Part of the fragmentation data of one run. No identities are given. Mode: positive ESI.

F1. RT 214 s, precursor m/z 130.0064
88.9782/21.1
97.0155/30.8
111.9650/20.8
112.9544/23.6
117.9590/21.9
130.0076/100.0

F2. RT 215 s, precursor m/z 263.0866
134.8851/5.6
166.0203/5.3
166.0343/5.7
167.0154/35.2
167.0470/6.5
167.0772/1.2
171.0122/4.0
178.9435/3.3
184.0418/4.1
185.0415/4.3
195.9108/3.0
204.0539/4.3
220.1308/4.8
221.0884/7.3
223.0245/3.2
224.0916/1.4
226.0540/21.3
226.8332/3.7
227.0524/3.3
230.1392/5.0
241.0968/5.6
244.0619/10.8
245.0675/3.4
246.0613/100.0
247.0602/5.8
248.2586/1.5
248.8663/3.1
252.2274/2.1
258.0684/3.3

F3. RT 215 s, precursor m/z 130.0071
110.0167/35.8
113.0630/64.2
130.0094/100.0

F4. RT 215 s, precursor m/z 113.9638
113.0701/9.5
113.9650/100.0
114.0917/42.0

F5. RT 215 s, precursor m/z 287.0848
101.0572/4.9
131.0636/13.1
156.8687/18.5
166.0344/15.0
167.0154/100.0
167.0394/13.8
167.1058/22.9
169.0144/12.6
185.0449/20.4
187.0246/11.2
187.0876/6.3
199.1638/12.6
208.1707/19.0
226.0520/44.5
240.2680/5.4
244.0653/35.1
246.0555/81.5
247.0714/15.9
247.1125/18.0
248.0500/17.1
248.9261/15.7
257.0238/14.5
262.0736/10.8
263.8069/9.8
264.0711/10.1
264.8703/11.0
287.0806/21.5

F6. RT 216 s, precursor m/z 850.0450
177.9606/7.4
239.9251/6.2
247.9364/7.1
387.8756/6.1
391.9369/3.5
405.9449/6.3
411.9404/8.5
431.8589/6.2
431.9404/2.8
452.9350/7.1
491.8760/7.0
522.9904/4.1
543.0981/6.4
543.9752/4.0
545.9783/9.1
547.2250/5.5
559.1816/5.1
588.4962/2.7
589.2655/9.9
635.9454/4.1
655.9827/8.1
675.9720/5.8
695.9799/4.3
710.9097/2.5
759.5710/6.6
764.3359/11.4
774.4899/7.1
786.0609/3.8
806.5103/4.8
807.9982/100.0
808.9091/2.8
808.9858/19.3
809.9963/8.5
811.0338/6.5
835.3358/7.8
850.0380/30.6

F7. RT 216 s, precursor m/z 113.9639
93.5042/15.0
113.9634/100.0

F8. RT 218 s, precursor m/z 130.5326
86.0173/46.6
86.0568/63.2
88.9779/20.1
97.0067/48.9
97.0653/53.4
99.0048/60.9
111.9694/40.8
113.9635/100.0

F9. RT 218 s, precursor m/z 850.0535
175.9888/4.3
303.8998/5.2
333.1418/4.8
346.1775/7.4
349.0688/7.9
349.9876/4.0
368.9756/4.5
371.9554/4.6
432.9465/4.9
451.9443/5.1
478.1875/5.3
480.1720/6.9
523.9847/4.6
540.0068/2.2
543.9606/4.7
563.9729/13.4
574.0884/7.3
611.0553/1.9
614.5946/5.7
623.9061/3.2
645.6560/5.3
665.5216/3.7
675.9993/9.1
695.9780/6.2
729.9243/3.7
737.3611/3.2
805.9880/3.3
807.9161/9.6
808.0024/100.0
809.0009/29.9
809.1403/4.2
809.9850/4.5
817.8824/4.9
847.5869/3.8
850.0435/43.6

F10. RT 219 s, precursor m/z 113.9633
112.9567/10.6
113.9640/100.0
114.0907/64.2

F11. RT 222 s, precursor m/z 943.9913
263.0235/10.6
383.2178/9.9
394.9561/9.1
429.2658/8.8
449.0001/6.8
510.1046/14.3
546.3204/12.9
590.9961/10.4
601.1166/19.7
615.6436/4.1
679.7858/10.8
683.7763/8.1
724.9551/11.8
743.0042/13.6
795.9479/13.8
897.4998/8.8
904.8123/4.7
921.9975/15.4
930.5353/7.0
942.0790/17.2
943.9965/100.0

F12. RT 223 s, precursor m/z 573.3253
157.9696/7.1
165.0882/6.6
166.0947/5.5
177.0891/55.5
177.1172/8.1
187.1315/6.1
195.0964/12.8
196.1002/6.5
207.1009/100.0
207.8379/5.4
208.1053/7.5
225.1082/6.6
227.1236/16.3
227.1533/8.3
239.1236/10.2
255.0016/6.8
283.0205/5.6
283.1515/66.0
283.2006/10.5
284.1495/22.4
285.1623/5.7
300.8198/5.5
301.1608/12.1
310.7609/5.8
315.1749/96.9
316.1816/16.8
341.0598/5.5
413.2234/8.8
473.2798/6.5
477.2487/7.8
527.9984/7.0
531.0257/5.6
541.2993/41.1
542.2985/10.5
565.9949/9.4
571.1019/5.5

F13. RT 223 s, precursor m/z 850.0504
187.9807/6.1
201.0891/9.0
226.9061/4.6
228.9062/7.1
244.0847/4.6
245.9296/10.7
246.9219/4.8
295.9385/6.7
319.9319/11.9
337.1562/4.5
348.9651/5.7
394.9549/3.5
408.9898/5.5
410.9773/6.1
415.0316/5.3
431.9400/14.5
451.9515/5.4
456.9632/5.8
471.9547/5.2
472.9387/7.1
473.1494/4.9
520.6572/7.8
543.9583/4.9
598.1183/6.6
614.4518/4.8
636.9584/5.7
655.9802/5.9
675.9738/9.6
689.7043/5.0
696.0338/5.4
722.7444/5.4
790.6456/5.4
804.7955/3.9
807.9925/100.0
809.0143/15.3
850.0581/25.5

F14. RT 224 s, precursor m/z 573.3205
163.0757/12.6
165.0875/17.0
177.0830/53.4
188.0071/12.2
198.0698/7.3
207.0998/73.4
208.0974/18.3
225.1090/15.4
229.9203/9.2
245.9366/14.0
278.0573/24.1
280.1557/11.7
283.1528/100.0
294.0475/5.5
309.0799/9.9
315.1621/25.5
315.1921/16.3
316.1698/6.4
329.1895/17.9
337.1645/22.5
367.0077/17.0
385.8554/24.5
392.6991/16.7
420.9833/11.0
433.7615/13.8
494.2346/13.5
501.1667/11.7
512.9779/11.9
528.9615/23.6
534.9571/14.7
540.5022/32.1
541.3024/15.6
550.0920/15.1
550.9947/8.3
557.4495/6.4
571.8051/13.1

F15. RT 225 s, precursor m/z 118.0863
113.9659/10.5
118.0855/100.0

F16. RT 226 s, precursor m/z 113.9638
90.9499/22.1
113.9641/100.0

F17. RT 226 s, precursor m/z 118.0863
95.0371/9.3
118.0859/100.0

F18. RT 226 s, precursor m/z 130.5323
84.9597/25.9
86.0157/38.6
88.9802/10.0
95.0503/31.8
97.0072/26.4
99.0137/40.4
108.9162/33.6
111.0192/49.6
113.9622/100.0
116.9860/35.9

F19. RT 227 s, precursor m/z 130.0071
97.0069/53.0
110.0213/54.9
113.0556/48.8
113.9631/46.3
114.9713/63.4
119.9735/56.7
120.0220/56.7
130.0055/100.0

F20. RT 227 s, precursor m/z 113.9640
113.0708/6.5
113.9633/100.0
114.0908/23.1

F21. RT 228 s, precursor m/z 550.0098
95.0134/10.6
115.0735/11.9
115.9583/30.6
123.0832/10.2
133.9693/38.2
207.0995/7.1
226.0207/7.3
229.9142/18.9
245.9320/7.9
246.9222/7.3
249.0971/7.4
249.9209/8.3
256.9239/12.8
297.9398/9.2
319.9372/7.6
320.9196/6.8
321.9321/6.3
322.7927/7.0
340.0023/6.6
350.9700/6.9
381.8834/8.3
471.4771/10.6
507.1661/8.5
508.9328/9.3
508.9855/14.3
509.9759/8.7
511.1649/6.6
518.4955/10.6
526.0054/27.3
526.9923/100.0
527.4916/43.6
527.9951/35.1
537.5345/7.1
538.4977/23.6
538.9988/11.1
545.9594/15.5

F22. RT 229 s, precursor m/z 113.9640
103.9705/5.8
113.9634/100.0

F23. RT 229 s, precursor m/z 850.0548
175.9921/8.9
228.1072/7.7
228.8871/8.5
249.9005/9.8
267.1365/6.0
277.0443/6.0
347.1242/6.3
350.9722/8.5
369.9359/7.9
427.0746/5.7
429.9541/7.9
451.9430/5.7
471.9433/6.6
472.4824/7.5
563.9645/8.3
583.9612/8.4
592.0347/7.2
655.9713/25.3
656.9849/5.5
665.7907/6.1
675.9711/9.9
676.0182/5.8
676.9816/5.2
696.9630/7.4
706.0594/7.9
707.2148/7.1
720.5366/7.2
744.8456/7.9
757.2141/13.4
805.9050/6.8
807.7408/7.6
807.9265/8.3
807.9995/100.0
808.9965/22.7
831.5287/5.9
850.0587/49.2

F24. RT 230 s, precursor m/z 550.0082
115.9577/31.8
133.9665/7.8
218.8621/8.1
234.9155/7.7
237.9577/8.2
238.9548/5.7
254.9027/7.7
258.9618/7.2
263.0312/5.7
276.8991/6.1
289.7652/6.1
291.0051/6.9
297.7328/10.1
306.7320/8.0
321.9323/12.2
354.9608/9.0
436.7440/6.7
470.9854/10.7
501.9516/6.3
504.2865/10.2
511.0668/6.0
519.2668/7.6
519.4957/9.6
521.9678/5.9
522.4555/7.7
526.9941/100.0
527.4988/33.1
527.9946/12.2
528.5303/12.1
529.0029/7.4
531.1527/6.0
538.4556/8.4
538.4996/31.7
539.0201/10.9
540.4908/10.3
550.0055/6.5

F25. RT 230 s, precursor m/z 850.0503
209.9583/7.9
226.9136/8.8
226.9951/7.4
245.9393/8.0
260.9912/5.1
275.9211/8.6
299.9248/26.3
339.9422/13.0
341.8578/12.1
405.1018/8.3
423.7846/5.7
491.9609/7.5
493.7216/3.1
523.9581/6.5
535.0297/6.2
541.9639/6.9
543.9573/5.6
563.9728/10.1
570.7102/6.7
584.2755/2.7
599.1313/8.3
614.2718/7.8
617.4072/8.3
635.2728/6.1
655.9750/9.1
675.9671/18.4
676.7617/6.6
695.9375/5.4
742.8466/7.0
781.7751/10.5
807.9996/100.0
808.0561/15.2
809.0021/21.1
809.9841/8.9
816.2565/3.4
850.0540/42.8

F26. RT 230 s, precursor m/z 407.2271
115.0751/19.3
141.0920/16.9
156.9891/21.6
157.0859/6.5
163.0760/25.0
169.0727/17.4
177.0910/43.6
179.9160/4.6
186.9479/6.5
194.9943/10.4
207.0993/100.0
210.1128/23.4
210.9526/11.6
227.0763/23.0
228.1275/18.8
237.0536/18.8
239.0920/9.3
239.1227/28.8
244.9915/3.7
250.0042/20.4
269.1310/60.3
283.0616/12.8
283.1499/43.2
297.1302/11.8
314.1575/15.3
345.1841/47.8
347.8389/15.3
359.2035/14.8
363.2117/16.0
370.0635/11.4
383.0700/11.4
387.1469/11.1
390.1477/12.3
392.9849/13.2
402.8151/11.4
405.2650/18.3

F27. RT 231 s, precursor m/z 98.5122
87.0024/36.0
87.5056/24.5
88.6985/7.0
88.9687/13.9
90.0042/19.0
98.5116/100.0

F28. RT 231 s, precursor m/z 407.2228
177.0650/14.6
177.0874/100.0
178.0945/17.5
182.9512/21.5
205.0724/19.1
207.1015/56.0
221.0766/24.6
228.1203/9.6
239.0869/16.3
265.0810/23.4
269.1349/55.0
271.8269/15.1
281.0052/16.0
283.1624/13.6
287.0895/12.2
295.1949/15.3
297.1255/37.5
313.1708/15.6
323.7992/12.4
345.1873/29.9
350.1789/12.4
363.2085/23.7
368.1917/16.3
373.2079/10.3
387.2665/15.1
391.1074/9.3
402.1342/6.7
405.1903/10.3

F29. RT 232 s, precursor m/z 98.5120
77.9996/5.3
89.5012/20.5
98.5121/100.0

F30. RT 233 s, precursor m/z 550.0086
95.0100/10.6
113.9669/12.4
114.9615/13.2
115.9622/27.7
133.9701/19.9
167.9405/11.2
175.9865/9.2
227.9002/9.2
228.9055/13.7
237.9524/15.3
244.1003/9.6
248.9095/9.6
298.8207/10.8
320.9137/9.0
321.9267/16.4
359.9113/14.4
360.9433/8.8
366.9566/8.7
371.0732/9.2
413.2549/14.6
433.9394/9.5
453.9567/9.5
459.1135/10.3
473.0255/11.1
487.1393/9.9
487.9027/10.9
496.1200/10.7
508.0708/10.7
523.8972/8.8
524.8110/14.5
526.9941/100.0
527.4988/37.7
527.9900/20.2
537.5007/8.7
538.5059/40.5
539.5135/18.2

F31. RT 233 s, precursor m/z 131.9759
90.9032/55.7
98.9637/16.1
99.0116/21.0
111.0149/4.7
113.9652/100.0
131.9729/12.6

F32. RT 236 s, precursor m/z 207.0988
76.0774/42.5
143.9901/15.7
165.9676/17.0
171.9509/10.7
177.0878/100.0
178.0921/17.8

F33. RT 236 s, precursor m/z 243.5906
110.0707/18.7
132.9966/27.7
177.0878/100.0
178.0862/18.7
183.1705/25.8
187.0197/15.8
195.0426/12.6
202.0115/9.2
209.0615/19.0
226.0326/10.0

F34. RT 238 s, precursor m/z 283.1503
99.1185/16.7
127.1449/2.8
139.0716/16.3
177.0875/100.0
191.1319/17.1
196.1692/13.2
200.9755/19.5
207.0928/14.0
212.8391/9.4
217.0805/16.1
221.1554/15.4
224.2093/14.0
228.9311/17.5
237.2093/6.7
239.1389/4.7
243.8220/12.4
247.2389/13.4
266.1185/7.3
279.9931/14.2
283.1511/11.2

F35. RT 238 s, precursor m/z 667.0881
151.9764/5.7
229.9193/8.2
269.9932/5.1
289.9500/1.7
317.1904/11.1
331.9501/15.5
373.7741/4.5
393.9750/8.9
409.7810/8.2
461.3976/8.7
466.1600/8.3
477.9950/5.7
507.7170/7.8
521.0623/6.5
532.1278/8.1
540.0144/25.4
544.8281/6.3
549.8244/7.2
558.0134/6.1
560.3067/6.8
573.4569/9.3
580.6857/6.8
589.9033/8.9
593.0850/5.1
607.0172/3.5
608.6425/6.6
620.9253/11.7
622.0238/100.0
622.9284/4.5
623.0362/13.1
664.8199/11.7

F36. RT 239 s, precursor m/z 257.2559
111.9858/21.1
130.0097/12.1
141.0593/17.3
149.0572/15.1
212.2019/100.0
213.2048/14.3
238.1533/14.3
239.1343/18.3
239.2444/13.3
257.2594/74.1

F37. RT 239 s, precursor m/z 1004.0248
221.1108/11.2
282.0075/18.3
293.9476/6.5
502.6018/11.8
523.5087/12.1
550.8051/19.4
589.2971/14.3
599.2820/7.1
632.1180/14.5
717.0637/6.9
723.3427/15.0
734.9763/8.7
789.9288/7.4
808.5326/9.8
818.8000/11.2
870.8085/14.3
897.9083/10.0
907.1460/12.7
922.0103/17.9
926.5955/7.1
943.9999/100.0
945.0022/25.9
945.3287/3.3
947.3386/4.7
968.5329/5.4

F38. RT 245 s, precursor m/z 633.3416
111.0794/13.8
133.9671/20.6
163.0746/29.7
177.0885/66.2
195.0995/38.3
207.0969/100.0
207.1792/22.0
208.8191/20.0
209.1076/15.5
225.1026/19.1
239.1241/46.2
253.1367/36.5
257.1265/17.7
269.1366/21.2
270.1359/17.7
271.1535/13.6
283.1483/75.2
285.1593/21.6
301.1653/51.5
315.1764/63.7
350.2604/12.8
359.2083/13.2
361.8295/13.2
399.1613/17.7
461.2053/16.3
465.2639/15.7
479.2126/12.8
511.1309/12.6
537.2738/14.9
539.2831/30.1
548.9528/14.7
570.2903/17.9
571.3083/24.2
571.8577/12.6
583.3056/14.3
617.3340/14.3

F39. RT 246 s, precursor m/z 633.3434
177.0890/46.4
193.0848/13.5
207.0966/50.2
207.2006/12.5
208.1012/17.4
224.1294/7.8
225.0638/10.0
225.1093/28.5
253.1411/18.8
259.9273/9.3
259.9697/11.6
261.8085/8.0
269.1327/22.0
270.1363/11.2
283.1472/76.8
284.1514/8.4
301.1667/18.2
302.1708/9.9
315.1770/100.0
316.1877/31.7
331.8383/9.7
426.4943/9.9
431.2159/8.9
451.8677/7.8
463.8509/11.6
479.0292/7.8
496.7692/21.2
509.2672/15.0
539.2809/45.3
569.2923/27.9
571.2930/10.7
583.2920/12.1
584.3837/9.9
601.3146/15.5
602.3178/15.6
615.3474/13.1

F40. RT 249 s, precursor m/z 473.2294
116.0701/20.0
129.0514/20.3
171.0577/17.7
177.0847/27.0
207.1025/16.2
208.1017/12.2
209.1133/15.3
242.0512/21.2
257.1722/21.5
288.1306/19.3
293.8029/12.6
305.1281/8.4
320.9960/17.7
323.0936/15.3
325.8675/30.5
328.1966/6.0
330.0976/5.7
331.6951/5.5
336.8800/15.5
365.9236/18.6
385.1572/16.0
385.9462/17.7
389.0052/16.9
393.0491/16.0
407.9698/7.6
432.7574/8.8
432.8956/16.7
434.8724/17.2
442.7970/10.0
450.0580/15.3
473.2301/100.0

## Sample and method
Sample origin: Homo sapiens
Mass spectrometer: maXis
Study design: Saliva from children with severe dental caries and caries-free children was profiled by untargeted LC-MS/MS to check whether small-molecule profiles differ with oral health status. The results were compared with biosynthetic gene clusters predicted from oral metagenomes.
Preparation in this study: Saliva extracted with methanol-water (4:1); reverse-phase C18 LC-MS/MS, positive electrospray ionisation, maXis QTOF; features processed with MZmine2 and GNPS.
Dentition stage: Mixed
Material: saliva
Method: C18 reverse phase, ESI positive, maXis
Extract: methanol-water (4:1)
Clinical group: severe dental caries
Dataset: Children Saliva
